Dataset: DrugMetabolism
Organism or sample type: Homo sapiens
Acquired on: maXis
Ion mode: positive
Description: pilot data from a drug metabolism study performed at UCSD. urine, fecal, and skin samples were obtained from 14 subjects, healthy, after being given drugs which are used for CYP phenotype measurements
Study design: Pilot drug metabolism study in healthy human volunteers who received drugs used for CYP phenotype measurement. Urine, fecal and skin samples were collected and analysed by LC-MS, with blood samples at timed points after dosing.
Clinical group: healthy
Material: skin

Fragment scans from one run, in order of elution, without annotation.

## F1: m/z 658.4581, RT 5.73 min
productMz = [117.087, 157.096, 215.144, 233.173, 244.170, 247.832, 331.201, 389.249, 496.324, 637.484, 655.443, 655.930, 656.470, 658.458]
int = [361, 316, 361, 321, 341, 307, 316, 326, 316, 307, 999, 534, 395, 549]

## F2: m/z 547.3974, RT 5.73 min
productMz = [177.056, 191.102, 191.142, 195.109, 207.108, 250.162, 282.149, 331.315, 393.780, 411.366, 545.256, 545.349, 545.397, 547.391]
int = [237, 237, 533, 237, 999, 259, 244, 252, 281, 311, 252, 451, 266, 866]

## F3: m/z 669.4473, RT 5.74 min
productMz = [99.076, 227.130, 397.220, 415.239, 483.372, 484.367, 653.464, 666.459, 666.509, 667.388, 667.452, 667.513, 667.787, 669.449]
int = [190, 507, 448, 276, 465, 314, 465, 199, 234, 184, 999, 966, 587, 614]

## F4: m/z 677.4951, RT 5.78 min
productMz = [99.075, 108.081, 115.073, 117.088, 137.104, 175.130, 233.173, 262.197, 292.223, 337.103, 338.108, 365.136, 366.138, 675.442]
int = [47, 55, 90, 118, 52, 190, 86, 91, 48, 587, 96, 999, 166, 118]

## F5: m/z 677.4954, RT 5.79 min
productMz = [108.082, 117.087, 137.104, 166.125, 175.132, 204.152, 233.174, 262.195, 291.215, 337.105, 365.136, 366.142, 675.450, 677.497]
int = [279, 358, 296, 279, 528, 138, 310, 130, 118, 650, 999, 165, 274, 123]

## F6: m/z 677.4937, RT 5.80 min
productMz = [108.082, 115.070, 117.088, 137.104, 157.120, 166.126, 175.131, 204.155, 233.175, 262.193, 337.104, 365.136, 366.146, 674.465]
int = [250, 97, 237, 177, 112, 126, 492, 118, 224, 104, 405, 999, 157, 111]

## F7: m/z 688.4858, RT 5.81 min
productMz = [117.087, 175.130, 186.123, 215.143, 244.166, 273.193, 291.215, 302.211, 389.254, 447.292, 505.330, 563.379, 685.448, 686.464]
int = [427, 532, 999, 579, 572, 301, 255, 392, 212, 301, 249, 212, 230, 441]

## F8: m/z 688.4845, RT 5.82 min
productMz = [81.027, 99.075, 117.086, 157.101, 157.121, 175.131, 186.123, 214.136, 215.144, 233.174, 244.169, 273.188, 685.466, 686.445]
int = [278, 276, 371, 469, 297, 383, 678, 347, 999, 264, 297, 652, 328, 331]

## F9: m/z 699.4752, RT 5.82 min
productMz = [123.118, 186.129, 194.204, 227.112, 233.176, 331.153, 337.099, 389.261, 696.494, 696.547, 697.005, 697.490, 697.528, 699.476]
int = [24, 23, 18, 19, 20, 17, 32, 23, 20, 26, 24, 46, 31, 999]

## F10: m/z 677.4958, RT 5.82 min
productMz = [99.075, 101.091, 108.083, 115.072, 117.087, 137.103, 175.131, 176.134, 233.176, 262.195, 337.104, 365.136, 366.141, 675.450]
int = [81, 72, 114, 133, 210, 205, 202, 69, 231, 110, 364, 999, 328, 107]

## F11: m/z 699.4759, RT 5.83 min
productMz = [115.072, 215.149, 224.144, 337.107, 381.180, 427.773, 455.294, 529.305, 565.394, 696.407, 696.513, 697.511, 697.938, 699.475]
int = [47, 32, 36, 30, 36, 34, 32, 30, 30, 30, 31, 128, 29, 999]

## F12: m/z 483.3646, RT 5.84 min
productMz = [91.028, 123.116, 161.130, 164.075, 173.077, 177.109, 201.049, 224.154, 317.144, 327.233, 405.373, 466.391, 481.361, 483.362]
int = [69, 96, 77, 72, 69, 85, 88, 96, 85, 72, 101, 213, 377, 999]

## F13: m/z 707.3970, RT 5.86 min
productMz = [117.085, 175.128, 365.137, 366.146, 477.366, 631.359, 703.471, 703.956, 704.514, 704.558, 705.418, 705.470, 705.509, 707.398]
int = [155, 83, 741, 243, 72, 75, 115, 101, 101, 90, 85, 310, 273, 999]

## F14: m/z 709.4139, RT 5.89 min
productMz = [108.082, 117.088, 137.106, 175.132, 204.153, 233.168, 265.249, 333.041, 365.137, 366.140, 653.342, 707.400, 707.486, 709.413]
int = [63, 172, 66, 172, 71, 66, 61, 56, 597, 168, 65, 297, 282, 999]

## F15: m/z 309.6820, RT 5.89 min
productMz = [139.988, 141.163, 141.979, 143.989, 149.133, 175.109, 232.173, 233.186, 235.128, 245.062, 271.212, 273.223, 299.163, 305.859]
int = [629, 537, 962, 555, 537, 537, 981, 592, 685, 518, 944, 999, 518, 537]

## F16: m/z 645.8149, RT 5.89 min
productMz = [87.035, 99.076, 115.071, 117.086, 137.104, 173.112, 175.131, 176.129, 204.152, 337.105, 411.358, 425.315, 455.351, 643.476]
int = [211, 448, 346, 676, 186, 189, 861, 192, 227, 999, 199, 202, 298, 897]

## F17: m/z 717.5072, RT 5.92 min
productMz = [157.100, 157.122, 175.131, 186.122, 215.144, 233.174, 244.164, 273.186, 302.205, 313.197, 447.291, 505.329, 621.417, 715.529]
int = [394, 411, 705, 999, 591, 287, 563, 398, 349, 283, 619, 270, 543, 933]

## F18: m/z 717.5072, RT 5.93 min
productMz = [81.024, 117.088, 157.102, 175.133, 186.120, 215.143, 233.175, 244.165, 273.184, 302.209, 447.294, 563.382, 679.459, 715.523]
int = [407, 615, 423, 377, 999, 823, 400, 522, 412, 460, 351, 400, 368, 486]

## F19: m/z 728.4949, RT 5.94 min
productMz = [117.088, 166.124, 175.131, 337.109, 415.360, 505.348, 563.376, 724.450, 724.973, 725.483, 725.558, 726.015, 726.496, 728.497]
int = [41, 44, 47, 80, 51, 45, 39, 50, 69, 49, 49, 79, 49, 999]

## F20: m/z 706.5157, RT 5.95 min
productMz = [108.083, 115.073, 117.088, 137.105, 157.121, 166.126, 175.130, 204.152, 233.172, 262.195, 291.217, 365.138, 702.952, 703.470]
int = [552, 349, 617, 470, 332, 232, 753, 299, 428, 375, 227, 999, 554, 334]

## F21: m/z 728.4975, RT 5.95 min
productMz = [117.085, 157.099, 157.120, 166.125, 215.141, 331.224, 337.108, 415.359, 724.965, 725.517, 726.012, 726.444, 726.548, 728.496]
int = [43, 28, 37, 30, 26, 29, 42, 31, 53, 75, 58, 27, 32, 999]

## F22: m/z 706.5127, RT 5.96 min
productMz = [87.037, 108.081, 115.071, 117.087, 137.107, 166.127, 175.133, 204.154, 233.173, 291.216, 320.235, 365.137, 366.142, 702.952]
int = [275, 460, 301, 941, 260, 398, 548, 460, 902, 307, 178, 999, 234, 271]

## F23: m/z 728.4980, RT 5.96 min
productMz = [157.120, 175.134, 186.124, 215.148, 233.174, 273.188, 337.113, 724.967, 725.503, 725.551, 726.012, 726.518, 726.576, 728.496]
int = [39, 42, 34, 55, 48, 35, 35, 35, 64, 56, 75, 45, 43, 999]

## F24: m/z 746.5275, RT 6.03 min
productMz = [117.086, 175.131, 186.120, 215.143, 244.171, 273.188, 331.225, 505.340, 563.372, 743.495, 743.545, 744.511, 744.841, 746.527]
int = [297, 517, 525, 272, 272, 241, 256, 313, 236, 238, 200, 297, 999, 361]

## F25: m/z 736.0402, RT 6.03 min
productMz = [108.081, 117.086, 166.126, 175.131, 195.144, 311.226, 337.103, 438.290, 438.792, 467.319, 621.419, 732.561, 733.558, 734.495]
int = [999, 710, 440, 754, 440, 490, 597, 622, 377, 603, 446, 521, 691, 540]

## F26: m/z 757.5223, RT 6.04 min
productMz = [184.072, 227.124, 233.176, 273.177, 337.100, 415.238, 445.234, 753.493, 753.563, 754.432, 754.479, 754.597, 755.571, 757.520]
int = [45, 46, 56, 41, 73, 51, 69, 72, 57, 45, 51, 69, 246, 999]

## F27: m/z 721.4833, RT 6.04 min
productMz = [99.079, 108.082, 117.088, 137.114, 175.128, 195.140, 233.170, 291.216, 320.240, 425.308, 667.456, 718.537, 719.469, 721.492]
int = [98, 133, 404, 104, 231, 111, 289, 138, 100, 135, 100, 100, 120, 999]

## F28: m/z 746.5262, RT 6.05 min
productMz = [117.088, 157.106, 175.130, 186.122, 215.144, 244.164, 273.189, 360.250, 389.265, 447.298, 505.332, 563.368, 744.841, 746.526]
int = [380, 216, 333, 420, 350, 626, 500, 209, 228, 258, 191, 310, 999, 226]

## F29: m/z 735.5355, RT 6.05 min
productMz = [99.074, 108.083, 115.071, 117.085, 137.102, 157.103, 175.131, 195.147, 204.154, 233.174, 291.216, 305.874, 409.275, 467.306]
int = [386, 452, 921, 979, 555, 329, 999, 682, 576, 987, 317, 358, 460, 670]

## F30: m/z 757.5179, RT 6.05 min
productMz = [117.087, 215.146, 233.174, 274.202, 302.205, 337.109, 338.114, 445.234, 457.308, 754.548, 755.049, 755.520, 755.559, 757.519]
int = [41, 37, 49, 24, 31, 32, 38, 27, 37, 24, 43, 65, 74, 999]

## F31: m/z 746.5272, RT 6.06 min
productMz = [99.075, 117.089, 175.131, 186.122, 215.144, 233.179, 244.166, 273.188, 302.210, 447.290, 505.341, 563.377, 621.419, 744.842]
int = [200, 236, 293, 678, 380, 241, 396, 470, 216, 264, 247, 255, 287, 999]

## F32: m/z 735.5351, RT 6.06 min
productMz = [99.077, 101.092, 108.082, 115.071, 117.087, 137.105, 159.136, 166.126, 175.131, 204.153, 233.175, 262.196, 291.217, 467.309]
int = [352, 357, 760, 405, 999, 819, 276, 281, 830, 678, 954, 366, 700, 273]

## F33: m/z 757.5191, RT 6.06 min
productMz = [117.089, 133.084, 175.129, 215.142, 233.171, 244.175, 445.232, 563.374, 738.503, 754.531, 754.631, 755.038, 755.554, 757.517]
int = [33, 21, 39, 19, 23, 37, 21, 22, 21, 37, 34, 34, 61, 999]

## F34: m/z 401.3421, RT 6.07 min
productMz = [109.097, 115.965, 118.962, 135.113, 163.071, 173.077, 275.266, 347.997, 368.002, 377.990, 387.025, 391.017, 399.309, 401.345]
int = [171, 135, 151, 139, 268, 110, 193, 197, 129, 106, 116, 113, 793, 999]

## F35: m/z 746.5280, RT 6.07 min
productMz = [99.077, 117.088, 157.101, 175.130, 186.124, 215.142, 233.175, 244.164, 273.188, 302.211, 389.256, 505.336, 563.372, 744.843]
int = [301, 612, 358, 336, 789, 935, 302, 322, 684, 388, 344, 381, 317, 999]

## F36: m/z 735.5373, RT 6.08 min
productMz = [87.040, 99.076, 101.092, 108.080, 117.088, 137.104, 175.131, 195.146, 204.151, 233.173, 247.825, 262.197, 291.221, 525.349]
int = [206, 220, 183, 539, 999, 343, 791, 242, 375, 787, 258, 443, 318, 219]

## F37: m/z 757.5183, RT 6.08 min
productMz = [99.076, 117.085, 244.164, 302.207, 331.732, 337.106, 447.288, 563.380, 679.468, 753.542, 754.521, 755.041, 755.532, 757.516]
int = [17, 25, 23, 21, 19, 35, 16, 27, 18, 18, 28, 33, 40, 999]

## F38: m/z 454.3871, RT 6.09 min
productMz = [149.059, 155.105, 196.132, 197.129, 210.147, 324.037, 383.331, 406.325, 406.363, 435.342, 436.379, 437.386, 452.352, 454.393]
int = [38, 74, 77, 35, 29, 38, 37, 39, 59, 30, 999, 282, 36, 519]

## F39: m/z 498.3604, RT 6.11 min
productMz = [299.257, 336.081, 353.134, 385.316, 400.180, 466.341, 466.841, 467.331, 474.367, 475.340, 475.843, 495.399, 495.562, 496.404]
int = [158, 150, 139, 144, 180, 999, 596, 297, 101, 253, 253, 142, 223, 144]

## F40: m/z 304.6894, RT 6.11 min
productMz = [115.959, 139.985, 148.960, 151.985, 163.147, 171.977, 173.971, 187.112, 243.173, 245.234, 272.158, 294.182, 295.175, 303.147]
int = [171, 999, 336, 160, 160, 956, 272, 203, 171, 166, 342, 374, 198, 331]

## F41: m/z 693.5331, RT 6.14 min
productMz = [178.140, 214.130, 336.142, 479.051, 671.519, 672.512, 673.492, 677.549, 690.537, 690.735, 691.451, 691.507, 691.804, 693.530]
int = [79, 79, 100, 87, 77, 77, 79, 79, 95, 77, 169, 228, 102, 999]

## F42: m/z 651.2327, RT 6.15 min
productMz = [117.087, 337.104, 338.111, 339.112, 649.506]
int = [24, 999, 298, 25, 157]

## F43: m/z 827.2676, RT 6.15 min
productMz = [101.093, 108.081, 117.087, 137.105, 157.119, 166.126, 175.131, 195.148, 215.141, 233.176, 331.217, 563.396, 823.580, 825.604]
int = [265, 315, 999, 221, 271, 315, 495, 295, 348, 863, 253, 239, 239, 277]

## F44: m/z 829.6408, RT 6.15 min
productMz = [99.075, 117.088, 157.121, 175.130, 186.123, 195.145, 215.147, 233.173, 244.166, 273.192, 389.243, 795.542, 827.614, 829.633]
int = [395, 788, 269, 365, 237, 239, 401, 610, 253, 233, 243, 300, 344, 999]

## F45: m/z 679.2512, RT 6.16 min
productMz = [117.089, 215.150, 337.104, 338.108, 363.220, 365.136, 366.140, 677.108, 677.497]
int = [37, 21, 330, 95, 20, 999, 151, 22, 149]

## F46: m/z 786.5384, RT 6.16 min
productMz = [260.230, 337.105, 365.136, 366.137, 588.539, 782.544, 783.035, 783.532, 783.599, 783.867, 784.202, 784.543, 784.603, 786.542]
int = [112, 198, 238, 145, 106, 169, 222, 241, 445, 387, 320, 328, 367, 999]

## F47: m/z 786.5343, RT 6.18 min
productMz = [175.132, 231.820, 260.238, 337.101, 365.134, 366.139, 411.313, 783.044, 783.583, 783.874, 783.942, 784.218, 784.559, 786.537]
int = [60, 37, 48, 100, 74, 61, 33, 61, 141, 154, 46, 178, 109, 999]

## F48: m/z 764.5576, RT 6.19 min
productMz = [87.040, 99.074, 108.083, 115.072, 117.087, 137.102, 166.125, 175.132, 204.153, 233.173, 262.197, 291.215, 349.263, 761.544]
int = [204, 171, 417, 271, 709, 240, 362, 999, 291, 910, 240, 455, 142, 130]

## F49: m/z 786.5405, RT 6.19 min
productMz = [175.129, 185.111, 203.185, 365.138, 366.141, 621.407, 750.577, 783.541, 783.589, 783.874, 784.209, 784.539, 784.598, 786.537]
int = [23, 34, 27, 106, 43, 29, 27, 152, 143, 136, 124, 97, 66, 999]

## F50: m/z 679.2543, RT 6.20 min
productMz = [99.077, 247.830, 267.179, 313.200, 321.193, 337.104, 338.113, 363.909, 365.135, 366.140, 496.828, 525.357, 676.515, 677.464]
int = [35, 35, 32, 34, 43, 458, 111, 35, 999, 248, 31, 36, 37, 46]

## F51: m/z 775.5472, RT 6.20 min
productMz = [115.073, 117.088, 157.122, 175.133, 186.123, 215.145, 233.170, 244.165, 273.187, 302.206, 331.226, 389.252, 447.300, 563.377]
int = [280, 541, 273, 368, 999, 756, 273, 952, 692, 474, 386, 433, 324, 334]

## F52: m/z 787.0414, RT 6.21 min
productMz = [186.124, 313.195, 365.135, 371.235, 588.545, 783.541, 783.591, 783.865, 784.060, 784.203, 784.473, 784.589, 785.539, 787.039]
int = [29, 27, 81, 27, 25, 98, 77, 131, 33, 73, 24, 68, 184, 999]

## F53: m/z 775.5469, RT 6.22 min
productMz = [117.086, 175.132, 186.122, 215.144, 244.167, 273.184, 302.208, 447.295, 505.333, 563.373, 621.423, 679.465, 737.507, 772.016]
int = [389, 333, 999, 516, 570, 726, 361, 583, 508, 309, 387, 305, 323, 374]

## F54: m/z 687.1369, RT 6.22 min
productMz = [93.062, 232.113, 357.202, 380.243, 517.398, 604.435, 683.532, 684.483, 684.544, 684.643, 685.446, 685.512, 685.544, 687.133]
int = [78, 69, 69, 95, 99, 147, 191, 78, 181, 76, 95, 69, 124, 999]

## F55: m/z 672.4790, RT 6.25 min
productMz = [99.074, 108.083, 117.087, 137.105, 173.117, 175.127, 195.145, 215.141, 233.176, 244.169, 254.177, 273.187, 505.325, 621.410]
int = [362, 716, 999, 510, 314, 526, 669, 358, 346, 310, 522, 478, 354, 350]

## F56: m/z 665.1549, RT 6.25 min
productMz = [97.054, 108.083, 115.074, 117.086, 137.105, 157.123, 166.126, 175.132, 176.137, 233.173, 365.139, 551.348, 663.456, 663.513]
int = [205, 537, 198, 626, 465, 205, 537, 434, 318, 373, 335, 212, 482, 999]

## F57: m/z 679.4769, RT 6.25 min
productMz = [81.026, 215.144, 233.174, 247.831, 337.104, 338.111, 365.135, 366.143, 380.247, 409.262, 438.283, 438.792, 467.807, 496.338]
int = [32, 30, 50, 34, 413, 84, 999, 290, 33, 39, 40, 38, 29, 30]

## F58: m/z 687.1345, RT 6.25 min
productMz = [89.055, 175.143, 244.172, 305.868, 313.198, 344.903, 351.752, 411.368, 467.314, 535.405, 684.625, 685.468, 685.541, 687.137]
int = [75, 65, 82, 88, 82, 82, 64, 70, 67, 64, 73, 155, 202, 999]

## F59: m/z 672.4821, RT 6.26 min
productMz = [81.027, 108.081, 115.071, 117.088, 137.104, 157.120, 166.127, 204.153, 205.189, 215.151, 233.169, 273.194, 279.191, 563.381]
int = [241, 617, 285, 999, 217, 435, 752, 276, 303, 361, 347, 314, 256, 212]

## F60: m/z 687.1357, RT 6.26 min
productMz = [100.040, 166.124, 175.135, 215.141, 283.265, 337.363, 425.305, 440.357, 683.469, 683.536, 684.553, 685.175, 685.531, 687.135]
int = [55, 89, 94, 59, 55, 61, 61, 74, 56, 146, 55, 56, 85, 999]

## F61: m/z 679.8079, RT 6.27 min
productMz = [81.026, 99.076, 157.116, 175.134, 186.121, 273.187, 337.105, 338.111, 365.136, 366.139, 380.248, 447.293, 467.331, 677.490]
int = [41, 37, 38, 50, 64, 78, 692, 101, 999, 260, 40, 51, 36, 66]

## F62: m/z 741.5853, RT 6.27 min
productMz = [117.090, 137.099, 175.131, 302.711, 496.831, 497.331, 525.336, 526.354, 687.139, 737.505, 738.518, 739.514, 739.571, 741.585]
int = [135, 146, 109, 107, 147, 122, 127, 177, 109, 135, 107, 175, 311, 999]

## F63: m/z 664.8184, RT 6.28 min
productMz = [87.037, 101.092, 108.079, 115.070, 117.087, 137.103, 157.123, 166.123, 175.132, 233.179, 311.295, 493.353, 551.328, 662.516]
int = [253, 227, 174, 206, 999, 265, 183, 448, 793, 563, 180, 218, 304, 183]

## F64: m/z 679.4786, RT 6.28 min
productMz = [117.088, 157.101, 186.121, 273.185, 337.105, 338.110, 365.136, 366.139, 409.267, 438.287, 438.792, 467.814, 525.855, 677.454]
int = [44, 34, 42, 45, 500, 87, 999, 228, 47, 52, 36, 53, 34, 34]

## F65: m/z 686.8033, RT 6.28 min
productMz = [175.128, 195.142, 306.206, 328.256, 346.252, 401.237, 467.811, 517.393, 521.241, 564.399, 603.439, 683.536, 684.533, 686.801]
int = [104, 52, 64, 69, 58, 86, 72, 53, 56, 56, 69, 121, 69, 999]

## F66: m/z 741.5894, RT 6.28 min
productMz = [115.068, 175.135, 267.175, 299.065, 351.225, 389.247, 409.270, 438.286, 496.329, 686.813, 738.514, 738.566, 739.566, 741.586]
int = [89, 153, 89, 113, 89, 89, 90, 104, 130, 147, 90, 98, 409, 999]

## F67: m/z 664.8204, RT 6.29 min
productMz = [87.040, 101.091, 108.083, 115.071, 117.087, 137.105, 166.125, 175.129, 233.173, 234.182, 291.217, 493.352, 552.329, 661.462]
int = [208, 168, 515, 393, 999, 565, 668, 903, 383, 204, 347, 266, 187, 208]

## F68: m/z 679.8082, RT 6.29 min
productMz = [117.088, 186.121, 215.150, 337.105, 338.109, 365.136, 366.141, 389.255, 409.275, 438.290, 467.315, 467.810, 495.327, 496.329]
int = [33, 62, 42, 386, 78, 999, 154, 43, 37, 50, 37, 47, 35, 47]

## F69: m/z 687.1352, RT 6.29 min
productMz = [108.083, 157.119, 233.173, 283.259, 309.116, 329.179, 337.106, 387.233, 438.289, 683.488, 683.532, 685.439, 685.496, 687.135]
int = [73, 56, 140, 59, 46, 46, 47, 43, 59, 78, 64, 236, 138, 999]

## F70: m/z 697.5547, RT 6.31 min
productMz = [138.100, 203.172, 235.133, 255.233, 274.042, 318.904, 353.165, 413.213, 439.292, 504.856, 649.362, 694.524, 695.540, 697.557]
int = [78, 67, 67, 74, 72, 65, 65, 67, 69, 76, 83, 113, 187, 999]

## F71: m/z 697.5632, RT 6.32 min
productMz = [137.135, 215.146, 253.848, 305.877, 315.282, 487.821, 506.371, 569.295, 662.137, 694.527, 695.382, 695.471, 695.543, 697.557]
int = [48, 54, 51, 56, 53, 54, 53, 59, 53, 59, 60, 57, 263, 999]

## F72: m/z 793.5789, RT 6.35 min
productMz = [99.078, 108.080, 115.070, 117.087, 137.103, 157.121, 166.126, 175.132, 176.137, 204.155, 233.175, 262.197, 291.217, 349.261]
int = [240, 344, 225, 847, 519, 214, 384, 999, 176, 161, 539, 330, 475, 183]

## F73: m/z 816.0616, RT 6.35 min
productMz = [87.038, 108.081, 115.073, 117.087, 137.105, 175.130, 233.174, 349.260, 813.078, 813.588, 813.616, 814.071, 814.553, 816.061]
int = [50, 83, 79, 187, 47, 165, 98, 56, 63, 47, 60, 54, 205, 999]

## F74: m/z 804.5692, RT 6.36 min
productMz = [99.076, 115.073, 117.087, 175.129, 186.122, 215.145, 233.176, 244.165, 273.188, 389.250, 505.346, 563.376, 621.419, 800.534]
int = [788, 558, 475, 383, 774, 669, 570, 999, 735, 478, 410, 453, 468, 514]

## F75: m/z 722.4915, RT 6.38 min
productMz = [117.086, 383.140, 439.205, 495.266, 496.274, 551.331, 552.330, 607.391, 608.397, 663.454, 664.456, 665.463, 685.434, 686.435]
int = [67, 87, 138, 323, 65, 329, 123, 451, 235, 999, 631, 114, 174, 54]

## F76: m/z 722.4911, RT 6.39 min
productMz = [108.082, 175.132, 439.203, 495.268, 496.270, 551.329, 552.331, 607.393, 608.394, 663.454, 664.457, 665.459, 685.434, 686.436]
int = [39, 43, 87, 204, 58, 249, 141, 398, 171, 999, 537, 106, 165, 59]

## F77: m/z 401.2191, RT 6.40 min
productMz = [163.074, 258.004, 299.169, 344.665, 352.679, 353.175, 353.675, 357.989, 360.193, 361.228, 367.997, 387.002, 389.709, 399.310]
int = [214, 104, 152, 107, 999, 208, 147, 230, 139, 158, 166, 155, 139, 601]

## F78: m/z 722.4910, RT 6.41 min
productMz = [117.089, 383.138, 439.205, 495.266, 496.274, 551.330, 552.333, 607.392, 608.393, 663.454, 664.458, 665.461, 685.435, 686.441]
int = [38, 40, 56, 149, 75, 270, 89, 437, 142, 999, 496, 102, 161, 57]

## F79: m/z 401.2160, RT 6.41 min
productMz = [163.074, 199.070, 278.079, 335.982, 352.678, 353.183, 353.676, 354.178, 360.185, 368.002, 373.691, 399.269, 399.309, 401.221]
int = [148, 117, 90, 68, 999, 710, 170, 294, 85, 85, 83, 73, 685, 75]

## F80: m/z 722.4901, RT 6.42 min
productMz = [383.139, 439.202, 495.266, 496.275, 551.329, 552.331, 607.391, 608.393, 609.395, 663.453, 664.458, 665.462, 685.435, 686.440]
int = [49, 94, 201, 41, 251, 111, 411, 173, 44, 999, 440, 88, 177, 47]

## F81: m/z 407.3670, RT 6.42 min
productMz = [81.064, 95.080, 119.082, 133.099, 147.113, 177.158, 191.181, 203.180, 205.184, 217.195, 255.212, 405.160, 405.189, 407.372]
int = [109, 145, 175, 278, 184, 117, 156, 479, 95, 114, 136, 100, 89, 999]

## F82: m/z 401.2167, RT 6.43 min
productMz = [151.975, 280.075, 324.651, 352.680, 353.182, 353.676, 354.174, 360.193, 367.995, 381.005, 389.702, 393.182, 399.308, 399.346]
int = [155, 108, 97, 999, 223, 229, 116, 137, 110, 113, 129, 103, 547, 129]

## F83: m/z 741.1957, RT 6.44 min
productMz = [167.052, 239.097, 281.051, 299.064, 300.057, 355.070, 359.027, 360.034, 415.038, 429.085, 496.329, 503.109, 505.103, 739.556]
int = [229, 223, 246, 999, 276, 438, 569, 195, 276, 348, 186, 606, 229, 280]

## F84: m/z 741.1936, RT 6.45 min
productMz = [167.054, 233.173, 239.092, 240.096, 281.049, 299.062, 300.067, 359.027, 415.036, 503.105, 504.110, 505.101, 544.516, 739.560]
int = [437, 263, 365, 304, 321, 999, 307, 545, 360, 612, 423, 280, 288, 385]

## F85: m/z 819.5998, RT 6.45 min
productMz = [99.075, 101.092, 117.089, 137.103, 157.119, 175.130, 195.148, 233.175, 234.178, 291.215, 815.554, 816.059, 816.561, 817.064]
int = [140, 115, 471, 89, 180, 330, 173, 256, 89, 196, 698, 999, 561, 118]

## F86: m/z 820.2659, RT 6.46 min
productMz = [99.075, 101.093, 108.082, 115.070, 117.088, 137.105, 157.118, 166.126, 175.133, 233.172, 291.212, 816.062, 816.566, 817.064]
int = [394, 320, 357, 261, 914, 583, 191, 177, 999, 697, 361, 618, 764, 197]

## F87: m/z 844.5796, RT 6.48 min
productMz = [133.078, 137.106, 175.128, 233.175, 409.276, 796.531, 840.598, 841.578, 841.700, 841.913, 842.249, 842.582, 842.909, 844.579]
int = [51, 55, 93, 115, 52, 62, 72, 802, 52, 999, 646, 362, 161, 388]

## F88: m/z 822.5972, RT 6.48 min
productMz = [99.077, 101.091, 115.070, 117.087, 137.102, 157.120, 166.128, 175.133, 186.125, 195.147, 204.150, 233.173, 262.192, 291.217]
int = [246, 182, 377, 875, 311, 268, 213, 999, 204, 213, 284, 531, 156, 253]

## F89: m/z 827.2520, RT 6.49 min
productMz = [99.076, 101.092, 108.082, 115.071, 117.087, 137.103, 157.120, 166.125, 175.131, 195.148, 215.147, 233.174, 244.164, 291.215]
int = [383, 348, 477, 422, 999, 521, 276, 491, 937, 344, 436, 840, 248, 230]

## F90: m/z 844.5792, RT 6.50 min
productMz = [108.082, 175.130, 302.208, 447.303, 840.592, 840.929, 841.580, 841.914, 842.100, 842.250, 842.495, 842.592, 842.917, 844.581]
int = [42, 51, 58, 67, 52, 45, 619, 881, 149, 634, 46, 373, 135, 999]

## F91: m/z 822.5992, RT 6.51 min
productMz = [87.040, 99.077, 101.090, 108.081, 115.071, 117.087, 137.104, 157.118, 166.125, 175.131, 195.147, 233.174, 262.195, 291.215]
int = [141, 245, 160, 421, 190, 999, 170, 142, 331, 953, 185, 671, 170, 425]
